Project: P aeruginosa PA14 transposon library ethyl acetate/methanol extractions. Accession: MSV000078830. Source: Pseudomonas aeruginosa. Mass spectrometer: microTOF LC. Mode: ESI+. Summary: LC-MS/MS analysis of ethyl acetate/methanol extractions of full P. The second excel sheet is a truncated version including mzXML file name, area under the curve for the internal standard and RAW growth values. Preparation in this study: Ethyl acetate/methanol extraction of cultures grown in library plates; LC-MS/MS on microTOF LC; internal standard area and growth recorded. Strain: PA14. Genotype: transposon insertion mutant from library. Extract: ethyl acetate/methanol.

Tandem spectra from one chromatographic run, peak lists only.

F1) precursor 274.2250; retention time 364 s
258.1880 1000, 259.1953 614, 272.2036 406, 172.0713 237, 244.1661 169, 176.0656 136, 175.0823 120, 158.0630 116, 260.2025 116, 261.2026 116, 174.0921 112, 159.0699 104, 230.1574 84, 245.1800 84, 146.0557 80, 199.1012 76, 217.1380 76, 249.1482 76.

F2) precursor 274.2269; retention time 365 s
272.2033 1000, 258.1861 833, 159.0663 682, 259.1945 674, 188.0703 311, 174.0922 288, 171.0778 280, 129.0717 258, 186.0478 250, 175.0607 242, 173.0922 189, 204.1332 189, 243.1582 182, 216.1342 174, 242.1653 174, 230.1962 167, 218.1536 159, 214.8524 151.

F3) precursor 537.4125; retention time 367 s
340.3213 1000, 393.2017 363, 283.2618 325, 293.1734 325, 316.1658 325, 241.1346 300, 364.1824 300, 315.1693 262, 368.3298 262, 284.2711 250, 408.2057 250, 348.2319 238, 535.4959 175.

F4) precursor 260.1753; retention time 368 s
175.0683 1000, 188.0701 319, 160.0404 196, 147.0665 190, 176.0607 179, 159.0742 156, 258.1826 156, 245.1699 140, 202.0982 128, 231.2125 112.

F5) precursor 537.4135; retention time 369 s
340.3257 1000, 111.1124 621, 211.1129 552, 272.9939 483, 369.1994 465, 283.2658 431, 212.1329 414, 308.3495 362, 116.0299 345, 533.4672 345.

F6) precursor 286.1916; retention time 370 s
186.0567 1000, 175.0642 480, 188.0719 326, 200.0738 217, 202.0868 187, 187.0602 137, 147.0690 123, 161.0419 87, 146.0592 85, 160.0889 80, 189.0768 73, 119.0704 64, 162.0645 64, 252.0845 59, 174.1006 57, 176.0657 57, 203.0873 47.

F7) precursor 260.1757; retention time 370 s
175.0611 1000, 188.0767 399, 176.0702 231, 200.0738 144, 147.0708 139, 118.0641 130, 146.0597 120, 186.0565 115, 258.1623 115, 189.0680 111, 244.1830 101.

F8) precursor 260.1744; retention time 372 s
175.0672 1000, 188.0700 549, 146.0633 302, 149.1297 265, 186.0558 185, 145.1020 160, 157.1028 160, 177.0734 148, 130.0728 123.

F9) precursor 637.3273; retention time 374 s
581.2424 1000, 337.0240 557, 393.0871 529, 525.1794 352, 582.2487 324, 147.1175 179, 526.1839 172, 239.0502 138, 394.0949 94, 469.1298 90, 338.0261 82, 355.0208 79, 583.2445 69, 313.1071 57, 283.1089 47, 295.1332 44, 395.0873 42, 527.1934 40.

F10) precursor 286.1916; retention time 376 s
175.0631 1000, 186.0550 990, 188.0720 593, 273.2048 230, 200.0698 197, 202.0891 149, 187.0715 136, 147.0623 125, 272.1978 112, 67.0515 108, 184.0796 102, 96.9551 98, 104.0530 98, 189.0730 98, 182.0960 85, 133.0557 78, 146.0599 75, 214.0777 75.

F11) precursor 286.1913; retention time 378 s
186.0550 1000, 175.0650 639, 272.2025 479, 188.0737 291, 174.0562 243, 146.0634 153, 258.1806 134, 187.0630 118, 246.2590 115, 185.0752 112, 196.0818 112, 231.1641 109, 130.0639 102, 198.0887 102, 281.9118 99, 145.0944 96, 161.0742 96, 176.0694 96.

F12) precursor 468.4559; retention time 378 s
368.3513 1000, 311.2939 500, 328.3223 253, 369.3538 249, 312.3039 204, 465.2997 79, 405.1979 77, 466.8212 77, 121.1029 75, 143.1072 72, 207.1035 70, 159.0903 66, 366.3265 66, 102.0951 63, 289.1927 61, 82.9475 57, 433.2660 57, 466.2705 54.

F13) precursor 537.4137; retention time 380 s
169.0910 1000, 333.1970 1000, 369.1938 683, 412.4149 683, 438.2423 683, 255.2110 658, 496.2728 658, 163.1436 610, 279.2001 585, 264.2711 561, 396.8123 536, 410.2431 536, 418.3385 536, 213.1273 512, 430.2597 512, 481.3095 488, 535.3638 488, 349.4225 463.

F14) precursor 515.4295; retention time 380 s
143.0173 1000, 89.0055 464, 257.2482 385, 177.1668 134, 95.0853 131, 275.2613 117, 91.0056 111, 115.0199 111, 219.1998 111, 276.2472 105, 277.2014 96, 144.0247 87, 160.9933 87, 115.0775 82, 302.2243 82, 200.1549 79, 205.1179 73, 109.1060 70.

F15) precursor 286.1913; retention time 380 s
186.0560 1000, 175.0656 428, 188.0733 291, 272.2001 261, 174.0564 250, 273.2114 205, 258.1907 155, 200.0737 137, 146.0602 122, 202.0782 101, 147.0665 90, 189.0747 88, 133.0556 86, 245.1800 83, 176.0632 72, 130.0583 70, 236.1134 68, 190.0838 63.

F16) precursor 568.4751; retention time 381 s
368.3528 1000, 311.2985 555, 294.0618 376, 369.3521 201, 102.0922 190, 394.3655 187, 172.0963 135, 329.3339 135, 412.1302 106, 312.3298 101, 123.1243 95, 285.8532 86, 313.0908 86, 523.4595 83, 268.1814 80, 564.8004 80, 552.5523 78, 139.1151 75.

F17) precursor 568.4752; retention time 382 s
368.3519 1000, 311.2943 664, 102.0953 359, 294.0561 305, 328.3263 241, 312.3021 165, 369.3463 165, 295.0649 159, 394.3686 146, 123.1173 108, 289.2039 98, 99.1197 95, 172.1132 95, 263.0810 95, 318.2437 92, 565.4979 92, 215.1235 86, 229.1048 86.

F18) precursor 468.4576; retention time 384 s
368.3536 1000, 311.2946 709, 369.3537 244, 328.3181 210, 370.3637 125, 312.2970 123, 466.3122 113, 353.3297 76, 102.0923 69, 329.3225 69, 284.1424 66, 380.3289 66, 457.1768 66, 429.2953 64, 140.1470 61, 391.2833 61, 413.3606 61, 137.1376 57.

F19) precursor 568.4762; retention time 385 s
368.3529 1000, 294.0654 333, 311.2986 178, 328.2939 111, 123.1176 105, 394.3702 90, 369.3643 86, 534.9702 76, 265.2546 71, 244.1558 67, 295.0609 66, 312.3079 60, 97.0681 59, 395.2143 59, 284.1962 57, 175.0607 55, 102.0923 52, 275.1678 52.

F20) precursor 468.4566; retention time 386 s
368.3511 1000, 311.2930 380, 328.3194 165, 84.0833 149, 83.0869 92, 312.2004 71, 394.4287 68, 370.3511 64, 111.1057 59, 368.6603 57, 394.3148 57, 412.3759 57, 162.1437 54, 312.3091 54, 367.2298 54, 424.3831 54, 102.0956 50, 369.3526 50.

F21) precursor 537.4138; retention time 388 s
496.2941 1000, 497.2986 322, 473.4960 146, 140.0637 142, 265.2559 132, 181.1592 108, 272.2042 108, 195.0654 98, 230.1474 98, 250.1448 95, 498.2922 95, 228.0442 88, 369.1985 68, 307.1190 64, 370.1959 54, 535.3481 47, 534.5347 44.

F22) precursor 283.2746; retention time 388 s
226.1000 1000, 93.0721 370, 227.1072 280, 120.0549 270, 186.0552 246, 266.1262 218, 175.0604 213, 183.0793 199, 97.1001 189, 107.0570 189, 209.0616 166, 105.0694 156, 123.0817 156, 119.0911 147, 116.0434 142, 154.0656 142, 171.0608 142, 179.0720 142.

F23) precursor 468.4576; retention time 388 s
368.3497 1000, 311.2926 608, 328.3222 226, 312.2899 146, 329.3218 130, 369.3666 122, 314.0949 109, 161.1306 104, 332.3593 99, 381.2859 96, 260.1525 91, 95.0875 88, 102.0921 86, 370.3548 86, 271.2271 78, 81.0716 73, 305.8135 73, 425.1761 70.

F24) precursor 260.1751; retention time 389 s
175.0641 1000, 133.0554 348, 188.0725 299, 186.0606 250, 189.0764 228, 105.0368 190, 147.0701 179, 174.0582 179, 202.0799 136, 144.0978 130, 146.0632 130, 162.0543 125, 258.1493 120, 176.0696 114.

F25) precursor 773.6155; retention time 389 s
219.1761 1000, 220.1798 259, 260.1598 164, 312.7521 95, 361.3292 81, 401.2680 81, 264.1671 78, 496.2881 73, 511.3550 73, 250.1246 71, 300.2311 71, 453.2729 68, 163.1447 61, 397.2308 61, 455.3242 59, 258.1516 56, 268.1810 56, 298.2259 56.

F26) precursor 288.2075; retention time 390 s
175.0626 1000, 186.0541 931, 286.1811 859, 188.0733 168, 146.0630 160, 187.0500 123, 147.0643 112, 202.0800 106, 162.0541 101, 176.0676 91, 174.0580 90, 159.0578 78, 104.0981 62, 214.0863 62, 200.0723 60, 198.1036 58, 144.0365 56, 130.0652 54.

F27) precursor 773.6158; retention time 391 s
219.1748 1000, 220.1796 269, 260.1625 104, 97.0991 101, 175.1023 92, 511.3491 92, 234.1092 84, 191.1767 73, 291.1681 73, 298.2145 70, 343.1708 70, 509.3362 70, 551.3414 70, 203.1461 67, 584.3546 67, 481.2663 64, 456.3035 62, 484.3194 62.

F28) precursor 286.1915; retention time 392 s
186.0554 1000, 175.0644 343, 284.2955 169, 146.0631 168, 147.0711 138, 187.0572 134, 188.0717 133, 200.0695 112, 174.0577 107, 176.0692 98, 202.0891 92, 158.0707 68, 162.0380 61, 189.0764 55, 173.0925 50, 184.0677 48, 160.0401 46, 213.0711 42.

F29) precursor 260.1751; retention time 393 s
175.0623 1000, 147.0658 690, 188.0723 338, 176.0708 273, 189.0710 236, 258.1413 199, 173.0841 153, 148.0650 139, 132.0866 111, 146.0657 111, 186.0618 111, 187.0609 102, 184.0791 88.

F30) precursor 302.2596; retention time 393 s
286.2177 1000, 91.0540 430, 175.0643 396, 244.1227 376, 288.2175 362, 177.0732 235, 191.0623 228, 245.1759 228, 215.0855 221, 231.1443 215, 230.1569 208, 188.0658 195, 232.1629 181, 200.0733 174, 300.2214 161, 287.2120 141, 212.2346 128.

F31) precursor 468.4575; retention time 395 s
311.2913 1000, 368.3516 813, 328.3173 487, 312.2922 440, 369.3555 269, 231.1542 136, 425.2948 111, 102.0945 108, 354.3362 98, 424.2645 92, 326.3444 89, 370.3753 70, 393.3784 70, 397.3071 66, 343.0887 60, 392.4813 60, 311.7740 41.

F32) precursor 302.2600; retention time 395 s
286.2117 1000, 287.2197 974, 175.0663 750, 288.2286 671, 174.0835 513, 136.0720 500, 158.0628 448, 275.1145 434, 230.1474 289, 198.0950 263, 231.1639 263, 272.1987 237.

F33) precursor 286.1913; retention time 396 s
186.0574 1000, 175.0639 406, 188.0730 349, 187.0582 199, 174.0529 190, 201.0742 173, 146.0608 120, 214.0865 115, 184.0791 113, 147.0689 111, 200.0642 106, 284.2956 106, 176.0700 103, 168.1059 89, 284.1955 84, 154.0656 82, 198.1022 82, 175.1615 79.

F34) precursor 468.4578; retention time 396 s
368.3528 1000, 311.2949 406, 328.3268 163, 369.3584 120, 412.3753 93, 312.3013 90, 228.1501 75, 151.1523 68, 370.3572 50, 345.3116 38, 172.1211 37, 83.0868 33, 206.8923 33, 366.1674 33, 432.4432 32, 425.2773 30, 368.2262 27.

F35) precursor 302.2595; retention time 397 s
287.2213 1000, 286.2116 675, 300.2218 317, 232.1921 308, 147.0431 283, 200.0644 275, 175.0603 258, 272.1999 258, 212.2371 250, 230.1530 250, 284.1633 233, 201.1115 200, 159.0740 158, 288.2392 158.

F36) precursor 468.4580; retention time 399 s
368.3502 1000, 311.2929 622, 369.3539 239, 102.0875 143, 328.3262 117, 81.0690 76, 330.3289 72, 179.0891 68, 116.0602 65, 130.0508 59, 267.2632 59, 85.0679 57, 128.1101 53, 427.2762 53, 242.8994 51, 313.3159 51, 256.0565 49, 184.1743 45.

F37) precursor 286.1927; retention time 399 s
186.0582 1000, 175.0649 561, 188.0716 254, 200.0784 158, 147.0631 146, 214.0865 115, 202.0838 110, 264.1877 108, 230.1217 98, 144.0749 84, 146.0597 84, 187.0618 84, 180.0799 82, 176.0653 79, 199.0611 79, 284.1887 72, 162.0948 70, 189.0826 70.

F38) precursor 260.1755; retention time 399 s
175.0635 1000, 147.0663 430, 186.0584 335, 92.0481 222, 172.0793 215, 146.0599 203, 187.0573 196, 258.1516 196, 200.1095 184, 201.0664 158, 159.0499 152, 176.0692 82.

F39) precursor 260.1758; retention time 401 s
175.0662 1000, 147.0692 388, 188.0715 376, 176.0676 360, 186.0529 207, 177.0616 157, 148.0684 136, 115.0501 132, 163.0947 120, 258.1448 120, 172.0795 116, 200.0736 116, 189.0892 103, 159.0662 91.

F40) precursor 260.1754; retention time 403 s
175.0648 1000, 186.0571 453, 188.0718 443, 146.0557 401, 258.1495 365, 176.0698 349, 162.0546 292, 159.0631 167, 147.0685 141, 189.0768 135, 158.0630 125, 172.0797 115, 187.0663 109, 203.0963 104.

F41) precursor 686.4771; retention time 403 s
260.1662 1000, 188.1052 655, 567.2875 603, 133.0850 586, 176.1080 534, 333.1786 517, 286.1874 482, 289.1712 482, 428.2261 465, 342.3340 448, 195.1370 414, 357.2342 414, 391.2075 414, 131.0780 396, 368.1956 379, 372.1812 379, 410.2561 379, 551.2946 379.

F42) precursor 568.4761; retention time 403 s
368.3530 1000, 311.2949 462, 525.3172 378, 102.0922 314, 291.1146 241, 511.2633 238, 369.3595 224, 526.3123 224, 363.2616 202, 312.2898 177, 286.1766 129, 394.3804 123, 329.0911 120, 536.8143 118, 450.4419 106, 225.1279 104, 276.1201 104, 370.3635 98.

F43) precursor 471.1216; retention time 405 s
311.2924 1000, 368.3509 960, 172.1165 861, 116.0569 389, 369.3528 356, 328.3204 352, 468.4428 350, 102.0922 243, 85.0680 144, 312.2948 137, 469.4401 130, 469.3541 106, 427.3121 104, 173.1187 84, 368.2097 82, 426.4074 73, 321.2179 69, 153.1336 62.

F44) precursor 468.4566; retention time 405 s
368.3548 1000, 311.2971 736, 369.3503 364, 102.0933 230, 172.1159 197, 312.2954 156, 116.0561 145, 328.3173 90, 124.1305 76, 394.3690 64, 465.3369 60, 224.1055 57, 315.8485 57, 229.1237 53, 329.3510 51, 412.3682 50, 195.1012 48, 355.9580 48.

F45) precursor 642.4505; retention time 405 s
260.1630 1000, 117.0895 870, 123.1171 826, 558.4106 761, 144.0750 739, 240.0965 696, 188.1050 674, 166.0874 630, 228.2562 609, 455.3246 609, 306.2040 587, 457.3261 587, 482.2745 587, 385.3043 565, 419.2252 543, 486.3423 543, 283.2617 500, 424.2384 500.

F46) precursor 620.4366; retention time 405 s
133.0849 1000, 144.0750 488, 503.2134 430, 240.9565 418, 576.4169 349, 113.1235 325, 89.0582 314, 259.1667 314, 283.1759 314, 429.2815 291, 535.5150 291, 333.1851 279, 319.0169 267, 617.5561 244, 465.2523 232, 537.4194 221, 617.4303 198.

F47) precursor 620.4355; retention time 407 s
144.0751 1000, 146.1020 929, 133.0924 905, 202.1074 857, 445.2487 786, 579.3499 786, 89.0703 762, 166.0958 762, 177.1160 691, 459.3871 691, 577.3265 691, 189.1644 643, 499.3465 619, 557.3874 619, 618.3282 619, 427.3165 595, 543.3912 595, 544.2682 595.

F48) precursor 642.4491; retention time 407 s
144.0816 1000, 166.0876 573, 262.7398 500, 133.0850 439, 89.0620 390, 464.2085 390, 508.2738 378, 331.1641 329, 362.7973 329, 463.7006 329, 221.1489 317, 287.1695 317, 526.3072 317, 333.1971 293, 483.3674 293, 365.2417 280, 486.3709 280, 286.1874 268.

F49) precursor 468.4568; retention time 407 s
368.3550 1000, 311.2934 460, 172.1186 203, 369.3499 198, 328.3236 182, 116.0552 129, 370.3675 121, 102.0957 98, 123.1243 76, 312.2943 70, 381.3363 59, 354.3367 57, 412.3632 49, 283.1869 47, 339.1689 45, 207.0486 41, 410.2819 41, 438.3892 39.

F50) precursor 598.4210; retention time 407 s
596.2913 1000, 166.0958 160, 177.1105 150, 188.1096 137, 111.0788 133, 497.2692 126, 144.0751 119, 221.1291 109, 107.9639 106, 342.2396 106, 591.8685 99, 211.1407 96, 235.1057 85, 419.2256 85, 283.1762 82, 382.3701 82, 369.4319 75, 421.2247 75.

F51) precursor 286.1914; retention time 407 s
186.0587 1000, 175.0625 726, 174.0593 221, 146.0625 210, 188.0641 199, 147.0638 197, 201.0758 189, 200.0738 153, 284.3202 148, 187.0576 139, 229.1143 109, 130.0656 98, 172.0748 93, 199.0653 87, 212.0772 71, 197.0828 66, 179.0638 55, 240.1461 55.

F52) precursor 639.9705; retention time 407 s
166.0958 1000, 133.0866 845, 144.0828 563, 593.0476 535, 177.1195 521, 189.0855 521, 598.3992 521, 149.1298 493, 613.3506 493, 615.8630 493, 340.3438 465, 175.0944 437, 309.1783 423, 611.3159 380, 90.0595 366, 282.2010 366, 321.1382 352, 531.3347 352.

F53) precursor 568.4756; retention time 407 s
368.3529 1000, 369.3506 247, 364.2800 123, 363.2735 114, 423.2679 114, 123.1152 101, 102.0967 85, 142.0853 83, 356.2831 83, 310.3226 81, 556.7856 78, 394.3741 76, 312.2826 70, 370.3635 63, 348.1846 61, 548.4697 61, 181.1595 58, 311.2967 58.

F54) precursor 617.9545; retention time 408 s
166.0958 1000, 133.0850 755, 178.1098 755, 513.3730 689, 142.0625 667, 409.1337 645, 168.1062 578, 343.2663 578, 116.0161 556, 175.1028 556, 279.1469 556, 341.3441 556, 417.2052 556, 365.2539 533, 583.4167 533, 454.7812 511, 455.3386 511, 457.3073 511.

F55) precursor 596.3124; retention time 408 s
144.0802 1000, 89.0583 453, 289.2796 372, 307.1307 360, 376.3120 360, 481.4355 349, 497.2929 326, 334.1984 314, 423.2417 302, 473.4552 302, 311.3002 291, 349.1606 291, 429.2820 291, 445.2756 279, 339.3216 267, 272.2047 256, 499.3465 244, 310.3113 233.

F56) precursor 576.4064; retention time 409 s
543.2710 1000, 445.2034 491, 361.1320 373, 235.0667 364, 259.1671 355, 116.0202 345, 537.3193 318, 300.0676 309, 107.0718 300, 390.1243 300, 544.2545 300, 557.3175 282, 574.3232 282, 144.0828 273, 427.2903 264, 538.3071 255, 459.2507 227, 291.1147 218.

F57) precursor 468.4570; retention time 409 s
368.3539 1000, 311.2997 286, 312.2995 279, 83.0870 132, 329.3084 125, 426.3422 101, 328.3302 91, 465.2393 84, 185.1795 73, 449.3470 73, 369.3524 52.

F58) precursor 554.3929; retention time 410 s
551.3893 1000, 551.6387 584, 552.3821 554, 550.6289 465, 228.1121 287, 552.8674 257, 330.2369 248, 552.6351 248, 145.1099 228, 195.1638 218, 205.2002 218, 300.9405 218, 313.2828 218, 257.1189 198, 310.7608 198, 445.7737 198, 525.2956 198, 239.1243 158.

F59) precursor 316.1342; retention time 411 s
260.0589 1000, 314.2149 197, 262.0595 195, 175.0669 135, 261.0684 117, 301.2447 99, 154.0255 84, 188.0788 83, 197.0836 81, 300.2387 73, 198.0951 62, 300.0970 55, 286.0902 52, 131.0706 50, 275.0512 50, 105.0695 47, 217.0252 47, 146.0634 45.

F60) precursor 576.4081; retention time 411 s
144.0791 1000, 133.1070 544, 445.2081 530, 516.3587 515, 139.0399 485, 116.0161 456, 368.1709 412, 113.0286 397, 222.1457 397, 574.5165 382, 416.0731 368, 557.3419 368, 488.1998 353, 529.3528 353, 362.2753 338, 385.2169 338, 557.5375 338, 537.4048 324.

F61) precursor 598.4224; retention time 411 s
596.2802 1000, 562.2582 439, 475.4402 393, 339.3448 365, 89.0582 346, 166.0957 336, 320.1679 299, 125.1339 290, 117.0964 252, 138.0421 252, 315.1806 252, 422.2455 252, 101.0772 234, 127.1526 234, 223.1239 234, 466.2292 234, 465.4038 215, 228.1504 206.

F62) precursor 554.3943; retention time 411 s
551.6306 1000, 550.6118 532, 469.3862 436, 551.3959 436, 288.1964 394, 466.6559 394, 283.1974 383, 314.1969 383, 552.6275 383, 119.0495 362, 299.3570 362, 271.1434 351, 287.1477 330, 276.1411 319, 526.2923 319, 166.0957 309, 552.4296 309, 317.2435 298.

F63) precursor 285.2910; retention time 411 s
186.0543 1000, 175.0631 778, 188.0732 380, 146.0590 299, 187.0596 294, 202.0850 271, 147.0691 235, 174.0584 177, 201.0847 149, 81.0659 131, 203.0871 127, 281.1310 122, 132.0429 109, 200.0792 109, 184.0880 100, 159.0582 91.

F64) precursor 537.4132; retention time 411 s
534.3970 1000, 483.3111 492, 535.4617 492, 516.3670 426, 149.1375 394, 385.2919 394, 393.3408 394, 197.0737 344, 175.1533 328, 496.2886 328, 379.2727 311, 535.3235 230.

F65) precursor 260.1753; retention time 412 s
175.0638 1000, 147.0743 490, 186.0564 429, 176.0710 392, 188.0730 298, 194.0787 155, 133.0482 139, 177.0734 106, 162.0544 102, 242.1552 102, 119.0773 82, 200.0737 78, 189.0811 65, 258.1614 57.

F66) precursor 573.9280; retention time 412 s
268.2753 1000, 368.1342 639, 173.0760 606, 570.4645 606, 153.1258 574, 258.1110 541, 190.1299 508, 328.1550 508, 83.0520 492, 210.1138 492, 215.1232 426, 243.1581 426, 526.3361 426, 133.0909 410, 388.1121 410, 109.1059 394, 145.0790 394, 219.1869 394.

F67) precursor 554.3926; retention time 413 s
551.6284 1000, 552.6251 488, 550.6325 456, 299.3648 260, 296.3250 251, 111.1191 154, 158.0629 144, 245.1300 144, 144.0750 135, 525.2838 135, 551.3324 135, 259.1052 130, 102.0857 126, 306.1204 126, 97.0994 121, 536.5038 121, 538.5074 121, 392.2038 116.

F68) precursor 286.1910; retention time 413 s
186.0581 1000, 175.0631 786, 187.0590 358, 188.0764 342, 176.0705 163, 147.0719 157, 174.0613 150, 202.0830 130, 201.0847 95, 158.0629 84, 183.0690 84, 146.0556 79, 217.1003 71, 230.1156 71, 161.0569 66, 200.0699 62, 212.1080 60, 198.0951 51.

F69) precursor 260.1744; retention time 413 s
175.0638 1000, 188.0676 497, 258.1519 447, 186.0541 419, 176.0630 391, 147.0665 285, 183.0690 207, 257.3026 184, 190.0859 179, 219.0959 179, 77.0372 145, 146.0629 140, 242.1155 140, 192.8730 117, 202.0892 106.

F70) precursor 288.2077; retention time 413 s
286.1812 1000, 175.0635 586, 186.0551 484, 188.0703 204, 146.0583 113, 176.0671 73, 189.9453 55, 147.0689 42, 202.0856 37, 118.0709 35, 200.0842 35, 130.0655 34, 172.0879 31, 165.0132 30, 285.1422 30, 174.0500 29, 190.0821 29, 213.1552 29.

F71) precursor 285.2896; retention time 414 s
186.0572 1000, 175.0643 576, 146.0646 326, 202.0873 195, 147.0665 185, 200.0715 180, 188.0812 154, 159.0742 144, 187.0605 134, 174.0584 118, 279.7861 118, 128.0670 90, 105.0303 82, 184.0841 82, 228.2274 77, 201.0735 64, 283.1653 62, 178.1522 59.

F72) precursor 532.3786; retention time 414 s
480.2471 1000, 377.2149 946, 529.4321 892, 125.1339 811, 319.1081 784, 273.1518 757, 357.3424 757, 417.2179 730, 496.3880 730, 357.2413 676, 163.1435 649, 358.2466 649, 467.3722 649, 177.1158 622, 326.2180 622, 495.3457 622, 525.2546 622, 105.0761 594.

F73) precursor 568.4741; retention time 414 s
368.3513 1000, 311.2935 692, 123.1188 172, 369.3542 170, 312.2957 109, 328.3195 105, 285.2862 89, 370.3701 85, 102.0909 78, 201.1841 78, 394.3709 69, 81.0659 65, 565.4403 65, 505.2746 62, 289.9519 60, 397.1550 60, 309.2005 58, 378.2307 54.

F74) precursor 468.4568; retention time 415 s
368.3514 1000, 311.2979 966, 369.3556 530, 328.3216 283, 329.3256 174, 102.0857 140, 312.2965 130, 81.0659 87, 371.0749 85, 314.2984 71, 233.1548 67, 466.3229 61, 85.0679 57, 184.1714 57, 128.1102 55, 313.2935 53, 426.2932 53, 267.2754 49.
